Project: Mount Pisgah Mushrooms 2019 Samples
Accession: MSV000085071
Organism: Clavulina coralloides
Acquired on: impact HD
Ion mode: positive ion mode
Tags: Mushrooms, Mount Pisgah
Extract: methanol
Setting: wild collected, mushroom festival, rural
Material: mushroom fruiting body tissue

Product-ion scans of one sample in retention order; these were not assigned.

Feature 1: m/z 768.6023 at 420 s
strong (>30%): 474.3739 628.4792 668.5109 732.5792 750.5931 751.5944 768.6015
medium (5-30%): 236.1339 475.3763 512.3541 629.4788 669.5134 733.5818 752.6013

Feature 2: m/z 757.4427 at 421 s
strong (>30%): 597.4846 757.4436
medium (5-30%): 142.9253 184.0536 261.2085 337.2641 461.1990 477.1934 598.4911
weak (<5%): 263.2247 317.2364 478.1951 599.4966 755.4342

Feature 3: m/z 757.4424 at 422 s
strong (>30%): 597.4874 757.4422
medium (5-30%): 142.9251 184.0548 261.2070 317.2383 337.2659 461.1997 477.1947 598.4915 599.4980 755.4265
weak (<5%): 573.4886 575.5028

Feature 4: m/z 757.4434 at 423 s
strong (>30%): 597.4885 757.4435
medium (5-30%): 142.9250 184.0548 261.2096 337.2692 461.2007 475.1793 477.1935 478.2032 598.4882 599.4960 755.4266
weak (<5%): 613.4777

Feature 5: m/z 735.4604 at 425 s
strong (>30%): 619.4697 635.4647 636.4683
medium (5-30%): 120.9419 597.4868 598.4883 620.4720 637.4741 717.4500 718.4497 733.4425
weak (<5%): 317.2001 621.4759 638.4756

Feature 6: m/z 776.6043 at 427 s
strong (>30%): 276.2563 758.5965 759.5995
medium (5-30%): 184.0549 259.2300 277.2617 368.3061 496.3608 498.3756 530.4897 531.4977 548.4987 710.5624 760.6113

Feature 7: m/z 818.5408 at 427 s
strong (>30%): 750.5521 751.5523
medium (5-30%): 276.2556 752.5558
weak (<5%): 86.0674 277.2617 530.4919 548.5014 549.5040 753.5647 772.5336 777.4034 779.4294 815.5187

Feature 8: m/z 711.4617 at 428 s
strong (>30%): 277.2037 613.4834 614.4858
medium (5-30%): 99.0538 135.0928 151.0900 161.1121 179.1230 259.1907 276.2565 278.2080 295.2130 351.2434 615.4917

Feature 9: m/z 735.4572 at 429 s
strong (>30%): 635.4642 636.4696
medium (5-30%): 597.4874 619.4714 620.4736 637.4735 717.4475 733.4446
weak (<5%): 277.2036 357.2388 457.2306 598.4868 638.4783 735.4486

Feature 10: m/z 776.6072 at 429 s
strong (>30%): 758.5982 759.5989
medium (5-30%): 184.0553 236.1357 496.3608 498.3761 499.3820 589.4874 760.6014
weak (<5%): 478.3523 497.3661 590.4889 614.4804 774.5852

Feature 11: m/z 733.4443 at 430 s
strong (>30%): 635.4650 636.4694 733.4440
medium (5-30%): 597.4869 619.4659 620.4719 637.4721 717.4492
weak (<5%): 120.9428 457.2257 598.4940 638.4717 653.4724 718.4527

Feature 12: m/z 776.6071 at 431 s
strong (>30%): 758.5960 759.5990
medium (5-30%): 184.0540 496.3615 498.3752 760.6021
weak (<5%): 236.1349 478.3469 480.3622 497.3629 499.3786 500.3795 589.4828 773.4459

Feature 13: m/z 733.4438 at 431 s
strong (>30%): 635.4641 636.4682 733.4428
medium (5-30%): 597.4875 619.4702 620.4716 637.4729 717.4443
weak (<5%): 120.9414 277.2022 317.2006 550.5186 613.4835 653.4737

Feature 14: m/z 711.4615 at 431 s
strong (>30%): 277.2033 613.4817 614.4838
medium (5-30%): 107.0591 109.0773 135.0931 151.0905 161.1122 179.1236 278.2077 351.2448 575.5016 615.4886
weak (<5%): 163.1275

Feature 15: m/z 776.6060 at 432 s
strong (>30%): 758.5953 759.6002
medium (5-30%): 184.0543 236.1358 496.3607 497.3656 498.3755 499.3774 760.6001
weak (<5%): 277.2053 478.3544 480.3590 589.4807 761.6055

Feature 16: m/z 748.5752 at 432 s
strong (>30%): 474.3752 730.5646 731.5691
medium (5-30%): 236.1347 472.3615 475.3809 492.3266 493.3292 653.4796 732.5750 748.5789
weak (<5%): 456.3726 635.4683 733.5847

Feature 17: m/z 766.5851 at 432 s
strong (>30%): 474.3761 766.5856
medium (5-30%): 236.1351 456.3657 475.3813 528.3497 628.4764 661.5081 667.4883 683.4848 732.5833 748.5690 750.5853 751.5907

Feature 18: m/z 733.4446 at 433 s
strong (>30%): 635.4657 636.4670 733.4455
medium (5-30%): 120.9428 550.5176 551.5222 568.5265 597.4849 619.4697 620.4741 637.4750 653.4751 717.4489
weak (<5%): 282.2691

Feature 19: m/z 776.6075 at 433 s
strong (>30%): 758.5953 759.5988
medium (5-30%): 184.0539 236.1329 496.3590 497.3640 498.3772 499.3786 760.6017
weak (<5%): 277.2044 478.3504 480.3663 589.4841 773.4496

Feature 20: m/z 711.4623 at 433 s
strong (>30%): 277.2026 613.4824 614.4843
medium (5-30%): 135.0938 151.0905 161.1123 179.1230 180.1267 259.1911 278.2076 351.2416 495.2566 615.4879 655.4882

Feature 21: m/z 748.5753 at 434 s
strong (>30%): 730.5647 731.5654
medium (5-30%): 236.1347 472.3607 474.3753 475.3798 492.3263 653.4752 732.5737 733.5826 748.5736
weak (<5%): 337.2674 456.3625 493.3232

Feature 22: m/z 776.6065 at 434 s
strong (>30%): 758.5963 759.5995
medium (5-30%): 184.0548 236.1340 496.3624 497.3650 498.3744 499.3773 760.6004
weak (<5%): 144.0786 478.3464 480.3643 589.4774 761.6066

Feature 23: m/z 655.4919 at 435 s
strong (>30%): 655.4909
medium (5-30%): 319.2145 653.4766
weak (<5%): 119.0633 133.0743 282.2680 327.3260 335.1725 337.2651 375.2419 376.2526 652.4545 652.4920 653.4293

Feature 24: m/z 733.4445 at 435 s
strong (>30%): 635.4635 636.4682 733.4440
medium (5-30%): 597.4843 619.4697 620.4697 637.4757 653.4717 717.4449
weak (<5%): 120.9413 176.0448 598.4900 613.4866 638.4866

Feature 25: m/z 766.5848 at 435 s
strong (>30%): 474.3763 766.5850
medium (5-30%): 236.1359 456.3633 475.3774 510.3387 528.3527 628.4739 661.5023 667.4897 748.5756 749.5811 750.5877
weak (<5%): 669.4972

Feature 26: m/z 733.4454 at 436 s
strong (>30%): 635.4645 636.4695 733.4430
medium (5-30%): 120.9423 597.4863 619.4702 620.4697 637.4726 717.4507
weak (<5%): 439.2157 457.2390 598.4957 639.4894 718.4594

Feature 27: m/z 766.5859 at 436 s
strong (>30%): 474.3721 766.5863
medium (5-30%): 236.1342 456.3604 475.3780 528.3491 628.4678 661.5089 669.5054 748.5751 749.5811 750.5884 751.5959 764.5577

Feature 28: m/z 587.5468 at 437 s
strong (>30%): 587.5470
weak (<5%): 133.0788 154.0593 175.0105 176.0090 184.8712 209.0637 216.9058 284.2725 423.1895 459.3265 558.0067 584.4783 585.4763

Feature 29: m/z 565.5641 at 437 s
strong (>30%): 282.2673 283.2720 299.2960 310.3004
medium (5-30%): 281.2818 300.2970 309.3159 311.3041 327.3276 328.3346
weak (<5%): 276.2554 312.3047 562.3651 563.3624

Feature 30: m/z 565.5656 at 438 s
strong (>30%): 281.2810 282.2672 310.3006
medium (5-30%): 283.2692 299.2960 309.3168 311.3022 327.3268 328.3326 565.5645
weak (<5%): 181.0654 284.2702 312.3091 562.3953

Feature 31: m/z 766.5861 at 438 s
strong (>30%): 474.3760 764.5674 766.5859
medium (5-30%): 236.1342 510.3397 528.3526 628.4825 661.5093 667.4927 748.5753 749.5843 750.5843 763.5013
weak (<5%): 456.3637

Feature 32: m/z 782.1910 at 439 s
strong (>30%): 184.0547 207.9821 760.6060 761.6019 782.1892
medium (5-30%): 122.0721 237.1353 474.3835 732.5862 750.5862 762.6055 779.4996 779.5482 780.5370

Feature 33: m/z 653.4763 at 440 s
strong (>30%): 653.4759
medium (5-30%): 317.1985 318.2037 373.2256
weak (<5%): 124.9965 192.9955 266.2343 282.2682 299.2921 310.2965 327.3225 338.2664 374.2334 650.4338

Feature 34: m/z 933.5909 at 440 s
strong (>30%): 933.5912
medium (5-30%): 273.1740 437.1938 641.3875 642.3890 643.3965 645.4139 653.4862 763.4930 764.5695 765.5734 931.2002
weak (<5%): 345.1383 369.1817

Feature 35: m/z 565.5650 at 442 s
strong (>30%): 282.2672 310.3003
medium (5-30%): 281.2832 283.2694 299.2943 300.2957 309.3155 311.3036 327.3287 328.3307 565.5661
weak (<5%): 284.2758 312.3051 329.3324

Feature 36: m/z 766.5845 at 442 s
strong (>30%): 766.5831
medium (5-30%): 101.0436 236.1355 456.3702 474.3734 475.3832 510.3425 528.3546 628.4749 661.4988 748.5775 749.5760 750.5889 764.5682

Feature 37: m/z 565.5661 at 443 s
strong (>30%): 282.2675 310.3000
medium (5-30%): 281.2832 283.2703 299.2946 300.3000 309.3156 311.3038 327.3278 565.5645
weak (<5%): 184.8708 312.3069 328.3310 563.3676

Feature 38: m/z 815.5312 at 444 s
strong (>30%): 815.5336
medium (5-30%): 535.2839
weak (<5%): 184.0543 337.2627 507.2827 513.2946 536.2853 537.2913 573.4801 587.5426 588.5566 639.4996 640.4911 779.4232

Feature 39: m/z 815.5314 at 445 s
strong (>30%): 815.5323
medium (5-30%): 535.2853 536.2869 639.4966
weak (<5%): 184.0581 359.2444 491.2893 507.2864 537.2896 640.4982 681.5139 777.4136 779.4258

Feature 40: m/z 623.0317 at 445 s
strong (>30%): 540.0031 623.0302
medium (5-30%): 331.9424 351.9523 393.9642 413.9695 415.9633 455.9830 475.9896 477.9843 541.0027 558.0108
weak (<5%): 289.9331 457.9791

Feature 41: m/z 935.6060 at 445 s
strong (>30%): 935.6061
medium (5-30%): 627.4044 659.3865
weak (<5%): 313.1628 329.1592 331.1756 643.3934 645.4193 660.3978 688.4370 772.5223 773.5319 920.6143 932.5765

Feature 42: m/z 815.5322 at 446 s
strong (>30%): 815.5328
medium (5-30%): 535.2859 536.2896 639.4951
weak (<5%): 184.0519 261.2078 461.2042 507.2957 573.4850 587.5467 599.4992 640.4976 779.4217 780.4226

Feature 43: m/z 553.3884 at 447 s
strong (>30%): 550.6264 551.3542
medium (5-30%): 262.2438 276.2576 277.2591 280.2487 313.1731 333.1879 551.6307 553.3837
weak (<5%): 176.0401 211.0733 259.2310 314.1718

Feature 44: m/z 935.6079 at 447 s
strong (>30%): 935.6069
medium (5-30%): 329.1640 643.3926 659.3939 919.6155 932.5717 933.5945
weak (<5%): 331.1788 642.3917 645.4285 661.4113 688.4309 801.5203 920.6129

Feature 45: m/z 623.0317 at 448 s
strong (>30%): 477.9885 540.0038 623.0314
medium (5-30%): 331.9438 351.9515 393.9622 413.9709 415.9667 455.9834 475.9895 541.0031 558.0142
weak (<5%): 289.9310 353.9444

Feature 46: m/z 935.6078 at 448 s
strong (>30%): 935.6093
medium (5-30%): 329.1628 932.5720 933.5851
weak (<5%): 509.3154 629.4274 642.3853 643.3913 659.3988 660.3987 735.4555 799.5145 801.5261 931.5879

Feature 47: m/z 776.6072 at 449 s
strong (>30%): 758.5961 759.6015 774.5901
medium (5-30%): 184.0536 236.1338 496.3576 498.3728 499.3749 512.3590 573.4885 574.4875 615.4921 616.5067 760.6066

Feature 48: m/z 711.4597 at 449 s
strong (>30%): 573.4863 595.4684 596.4733 693.4462
medium (5-30%): 120.9418 261.2066 574.4890 597.4793 613.4855 614.4850 615.4993 694.4515 695.4527 708.5214

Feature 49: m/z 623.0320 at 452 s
strong (>30%): 477.9845 540.0035 623.0316
medium (5-30%): 289.9319 331.9445 393.9630 413.9741 415.9676 455.9837 457.9832 475.9891 541.0061 558.0153
weak (<5%): 478.9913

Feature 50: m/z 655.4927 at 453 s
strong (>30%): 655.4899
medium (5-30%): 319.2164
weak (<5%): 95.0580 176.0438 237.0955 251.2254 327.3188 375.2464 379.8774 653.4211

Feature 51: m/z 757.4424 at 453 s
strong (>30%): 757.4420
medium (5-30%): 276.2565 461.1985 477.1931 478.2008 597.4886 599.4987 615.5002 655.4891 657.5133
weak (<5%): 142.9265 300.2804 558.5251 755.4406

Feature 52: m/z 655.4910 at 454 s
strong (>30%): 655.4914
medium (5-30%): 319.2142
weak (<5%): 184.9607 197.0657 251.1151 252.2201 303.2162 317.1918 320.2161 338.2750 375.2374 376.2481 537.5224 653.4208

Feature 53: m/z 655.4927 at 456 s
strong (>30%): 655.4919
medium (5-30%): 145.0387 184.8688 317.1980 319.2150 588.4940 653.4244
weak (<5%): 107.9399 176.0450 251.2206 309.2531 320.2213 326.2596 395.2850

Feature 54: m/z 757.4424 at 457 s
strong (>30%): 757.4423
medium (5-30%): 142.9234 184.0542 461.1998 462.2030 477.1921 478.1987 597.4898 615.4939 755.4413
weak (<5%): 176.0469 337.2618 599.5005 657.5133

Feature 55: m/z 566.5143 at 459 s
strong (>30%): 276.2564
medium (5-30%): 133.0791 247.2299 259.2280 272.2458 277.2594 282.2664 294.2670 299.2930 310.2996 530.4930
weak (<5%): 95.0570 311.2993 368.3070

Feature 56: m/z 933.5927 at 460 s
strong (>30%): 933.5922
medium (5-30%): 627.4005 643.3931
weak (<5%): 99.0166 119.0554 148.9619 313.1694 329.1673 588.4949 644.3990 657.3722 658.3798 799.5114 814.5187

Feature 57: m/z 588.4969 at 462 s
strong (>30%): 184.9600 192.9923 247.1885 249.1665 588.4986
medium (5-30%): 137.0707 286.2624 586.4923

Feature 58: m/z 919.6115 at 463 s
strong (>30%): 919.6118
medium (5-30%): 313.1683 627.4059 629.4231 643.3931
weak (<5%): 123.0171 251.1133 314.1712 628.4042 630.4202 631.4117 644.3998 757.4412 916.1790

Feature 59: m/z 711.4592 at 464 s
strong (>30%): 595.4713 611.4658 612.4704 709.4424
medium (5-30%): 120.9420 573.4870 596.4817 607.3959 613.4775 615.4987 617.4579 629.4669 693.4475 694.4559

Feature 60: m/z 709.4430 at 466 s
strong (>30%): 595.4680 611.4666 709.4420
medium (5-30%): 120.9414 277.2015 551.3227 573.4881 597.4830 612.4695 613.4783 615.5013 663.4577 693.4455 707.4733
